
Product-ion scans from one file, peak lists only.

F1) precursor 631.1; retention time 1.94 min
51.4 4.6; 54.3 4.8; 60.7 4.7; 70.8 5.1; 176.3 5.2; 196.0 4.6; 255.0 8.2; 271.0 19.7; 300.0 100.0; 568.8 5.3

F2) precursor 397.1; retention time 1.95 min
62.1 54.7; 84.5 60.0; 99.6 47.5; 104.2 52.4; 220.2 91.3; 261.9 66.2; 264.3 56.2; 283.1 100.0; 313.1 92.9; 331.1 71.0

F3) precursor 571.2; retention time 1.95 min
99.7 76.7; 220.3 100.0

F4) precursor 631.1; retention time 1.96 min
58.2 7.5; 88.0 8.2; 95.0 16.2; 160.2 7.9; 165.5 8.8; 173.9 9.6; 271.0 12.5; 288.6 9.6; 300.0 100.0

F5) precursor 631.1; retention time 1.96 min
51.2 11.7; 58.4 9.7; 88.4 10.1; 94.6 10.7; 95.0 58.8; 103.3 8.7; 220.2 15.7; 237.9 10.3; 280.8 10.0; 300.0 100.0

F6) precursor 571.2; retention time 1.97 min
55.6 18.9; 65.0 19.5; 78.5 18.8; 101.4 20.7; 145.0 100.0; 220.3 41.0; 229.8 20.7; 520.6 21.5

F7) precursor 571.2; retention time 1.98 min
61.2 47.8; 71.0 46.1; 90.5 49.3; 107.7 48.4; 117.0 100.0; 145.0 59.0; 154.1 51.9; 220.2 65.1

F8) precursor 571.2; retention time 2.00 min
51.5 14.9; 53.2 15.0; 59.2 16.3; 63.4 16.4; 64.5 18.7; 102.2 16.8; 145.0 100.0; 169.7 16.6; 208.8 20.6; 216.2 97.9; 258.7 17.2; 304.3 23.7

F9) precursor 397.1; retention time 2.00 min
106.3 59.3; 158.1 64.4; 171.7 61.0; 195.9 62.1; 208.7 71.5; 220.2 100.0; 277.1 56.8

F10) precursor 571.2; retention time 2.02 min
50.3 16.8; 59.5 18.3; 84.6 19.2; 96.1 18.8; 133.0 20.2; 145.0 100.0; 220.3 39.2; 332.3 19.7; 340.8 21.7; 379.5 17.4; 392.7 18.2

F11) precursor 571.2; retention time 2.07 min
59.2 80.4; 59.9 83.4; 79.1 94.2; 85.1 86.5; 99.9 92.1; 102.7 95.8; 126.0 83.9; 220.2 87.5; 561.0 100.0

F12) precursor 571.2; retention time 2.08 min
55.8 10.2; 59.8 12.0; 73.3 9.9; 74.5 12.3; 87.0 10.5; 98.9 11.4; 197.8 10.7; 215.1 100.0; 304.3 16.7; 416.6 11.5
